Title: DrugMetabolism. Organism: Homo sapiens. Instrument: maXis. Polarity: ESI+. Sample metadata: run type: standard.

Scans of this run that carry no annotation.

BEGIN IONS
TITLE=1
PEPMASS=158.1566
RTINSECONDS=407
98.067 174
98.095 252
102.088 313
115.960 626
133.973 356
134.965 252
135.969 999
141.077 278
141.107 200
148.956 356
END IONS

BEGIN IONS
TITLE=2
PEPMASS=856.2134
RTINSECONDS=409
224.061 296
285.007 456
301.063 262
355.067 431
356.068 272
357.068 785
358.065 267
359.044 257
361.022 475
372.100 533
373.092 466
374.091 233
375.084 286
431.082 567
446.111 504
448.127 305
812.039 238
856.210 999
END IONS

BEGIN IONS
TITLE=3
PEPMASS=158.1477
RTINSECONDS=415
95.965 42
102.087 101
114.973 52
115.962 70
133.970 66
158.151 999
END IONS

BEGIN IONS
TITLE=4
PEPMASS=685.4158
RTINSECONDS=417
77.003 58
292.273 60
345.072 76
457.197 78
513.258 521
513.323 66
514.262 64
515.263 72
569.318 623
570.323 233
571.345 80
585.536 76
625.376 999
626.382 617
627.384 135
627.418 92
647.365 66
662.495 62
END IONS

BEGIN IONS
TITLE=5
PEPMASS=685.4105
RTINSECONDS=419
115.958 61
156.979 58
199.080 58
246.996 55
392.311 80
457.189 149
458.203 100
501.988 58
513.259 294
514.251 196
569.318 531
570.316 163
625.382 999
626.385 609
627.400 139
644.577 60
647.401 65
663.020 63
END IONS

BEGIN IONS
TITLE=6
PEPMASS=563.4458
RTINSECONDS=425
281.295 264
282.279 999
283.284 138
299.306 553
300.311 87
309.326 295
310.311 823
311.314 197
327.338 551
328.338 79
547.552 31
END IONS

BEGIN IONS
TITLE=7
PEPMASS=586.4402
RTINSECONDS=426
95.012 148
124.080 137
183.082 159
187.058 164
327.333 164
418.255 386
430.784 180
467.119 153
473.102 143
474.308 259
475.318 211
495.805 169
514.500 153
530.380 999
531.372 201
558.040 264
584.554 153
586.438 814
END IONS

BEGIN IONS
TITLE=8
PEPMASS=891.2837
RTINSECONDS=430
223.057 99
285.011 163
299.064 93
355.073 686
356.069 353
359.032 123
360.024 97
371.098 999
372.104 230
373.092 83
429.087 182
430.093 89
431.081 117
445.118 527
447.116 85
448.121 79
873.264 109
877.268 81
END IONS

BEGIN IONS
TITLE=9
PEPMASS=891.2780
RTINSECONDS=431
239.095 144
285.005 247
297.085 249
299.065 220
355.070 889
356.068 313
357.070 242
359.031 688
371.099 999
372.107 576
373.104 268
429.088 414
430.089 251
445.120 937
446.125 272
447.115 192
874.275 210
875.260 226
END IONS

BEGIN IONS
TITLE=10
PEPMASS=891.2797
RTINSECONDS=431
297.084 125
299.065 215
355.072 539
356.070 188
359.031 335
371.100 999
372.103 483
373.099 299
429.091 185
445.121 608
446.121 248
447.123 100
503.109 123
519.139 81
873.266 156
874.271 136
875.270 92
876.255 89
END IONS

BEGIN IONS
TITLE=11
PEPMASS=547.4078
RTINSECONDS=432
113.127 277
179.177 136
193.011 272
193.029 214
208.005 146
211.023 282
298.342 183
305.137 999
306.142 277
323.146 580
451.037 167
490.386 146
491.219 152
494.005 152
494.032 152
502.095 178
538.429 167
545.400 167
END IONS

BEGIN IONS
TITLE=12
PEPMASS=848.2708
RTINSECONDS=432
158.981 100
193.077 129
299.069 206
355.052 150
355.082 347
356.064 332
357.107 103
361.017 118
371.100 999
372.102 264
373.102 247
415.035 103
429.092 285
430.092 229
445.123 588
446.120 194
521.128 112
848.263 103
END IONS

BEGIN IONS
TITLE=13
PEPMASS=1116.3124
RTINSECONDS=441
225.044 197
239.097 203
240.096 146
285.003 236
299.061 301
300.063 169
355.071 999
357.067 160
359.027 464
361.018 211
371.100 802
373.096 180
429.086 144
430.093 239
445.124 453
503.109 273
1037.275 248
1039.284 149
END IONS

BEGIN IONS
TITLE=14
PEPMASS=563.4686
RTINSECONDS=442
191.099 127
209.119 872
210.124 450
211.082 123
237.116 330
282.279 999
282.309 138
283.284 304
293.178 522
299.311 234
309.328 254
310.310 911
327.339 230
507.411 188
519.390 131
546.542 211
561.281 150
563.471 569
END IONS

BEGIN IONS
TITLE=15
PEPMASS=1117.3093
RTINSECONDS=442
167.052 228
225.041 394
239.092 305
240.093 217
285.010 285
286.007 175
299.062 554
355.068 999
356.074 340
359.031 567
371.101 833
372.104 250
373.104 226
429.089 322
430.087 208
445.118 359
446.121 333
503.108 219
END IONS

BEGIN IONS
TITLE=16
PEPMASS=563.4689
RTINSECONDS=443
153.050 194
181.045 78
191.101 153
209.115 922
210.119 88
234.965 84
237.110 999
237.144 78
238.111 129
282.278 399
293.172 430
294.173 240
299.303 127
310.311 432
311.312 129
507.407 406
508.409 293
563.469 895
END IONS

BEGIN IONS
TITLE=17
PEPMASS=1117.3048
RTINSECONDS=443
225.043 355
239.096 265
285.010 353
299.062 346
301.056 171
344.980 159
355.073 999
356.073 369
357.063 281
359.030 576
371.102 976
372.099 256
373.091 184
429.090 473
430.088 226
445.123 542
446.112 164
447.125 173
END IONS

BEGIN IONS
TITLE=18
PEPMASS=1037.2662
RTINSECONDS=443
167.053 262
179.066 139
225.044 431
239.095 461
240.095 226
299.061 926
300.060 269
301.058 202
343.006 139
355.069 999
356.076 498
357.072 173
359.027 212
360.026 146
373.078 116
429.095 285
503.106 438
578.124 183
END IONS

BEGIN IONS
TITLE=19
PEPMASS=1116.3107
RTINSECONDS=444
225.041 218
239.091 268
285.009 556
299.063 999
355.072 972
356.070 585
357.069 192
359.030 735
360.032 239
371.099 840
372.107 243
415.040 222
429.093 542
445.119 867
447.117 220
577.133 198
1038.260 278
1039.273 288
END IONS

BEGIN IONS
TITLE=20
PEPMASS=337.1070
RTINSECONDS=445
116.980 48
127.069 55
156.067 41
211.061 35
211.892 48
219.125 35
221.073 42
223.072 46
228.888 41
238.106 41
252.906 35
275.237 42
276.863 48
276.894 42
294.128 41
309.898 44
321.274 46
337.107 999
END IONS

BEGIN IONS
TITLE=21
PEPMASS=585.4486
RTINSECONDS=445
89.941 47
124.082 55
145.029 57
176.989 45
185.030 51
205.041 47
223.069 51
273.065 51
288.932 59
332.952 47
339.159 53
393.138 59
410.817 53
545.065 65
558.051 71
561.966 53
567.384 55
585.450 999
END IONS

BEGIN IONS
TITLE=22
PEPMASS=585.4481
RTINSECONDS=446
149.105 56
155.984 45
175.064 49
183.175 52
289.967 52
316.827 54
324.989 45
329.168 45
337.142 58
359.320 47
486.269 54
515.532 47
532.918 54
558.009 153
563.559 64
567.282 56
582.703 64
585.451 999
END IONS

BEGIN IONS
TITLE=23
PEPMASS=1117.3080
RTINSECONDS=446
167.054 391
225.044 234
239.094 337
285.012 327
299.058 605
355.070 999
356.067 553
357.071 264
359.027 450
360.029 184
371.098 932
372.103 264
373.089 426
429.086 599
445.123 515
503.103 184
1037.267 303
1038.266 293
END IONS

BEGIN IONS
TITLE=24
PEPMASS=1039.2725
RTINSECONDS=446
167.053 502
225.040 497
239.094 723
285.008 183
299.061 991
355.067 999
356.074 404
359.030 390
360.029 207
361.026 191
369.121 216
415.040 221
429.089 352
430.088 147
503.107 262
505.098 164
577.125 213
578.133 150
END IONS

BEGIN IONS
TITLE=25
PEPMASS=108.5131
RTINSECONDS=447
86.997 999
97.007 551
END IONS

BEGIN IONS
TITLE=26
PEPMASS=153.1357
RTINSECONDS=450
94.070 22
111.049 23
111.075 28
114.093 14
123.083 19
124.082 29
125.081 17
135.927 17
136.082 19
140.946 13
153.135 999
END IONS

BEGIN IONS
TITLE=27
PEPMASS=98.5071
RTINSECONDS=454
79.018 109
85.017 94
87.000 735
89.935 50
90.941 184
95.004 71
96.004 999
96.886 130
97.006 409
END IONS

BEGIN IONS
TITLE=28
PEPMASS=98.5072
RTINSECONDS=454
77.997 36
85.999 46
86.998 500
87.998 48
89.961 37
90.942 120
95.007 86
96.004 999
96.108 24
END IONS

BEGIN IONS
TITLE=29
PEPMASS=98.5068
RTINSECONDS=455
86.999 389
89.910 30
90.942 193
96.004 999
END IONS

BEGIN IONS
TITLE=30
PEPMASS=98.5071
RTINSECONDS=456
86.999 267
90.942 34
95.004 50
95.976 71
96.004 999
96.049 36
97.005 101
END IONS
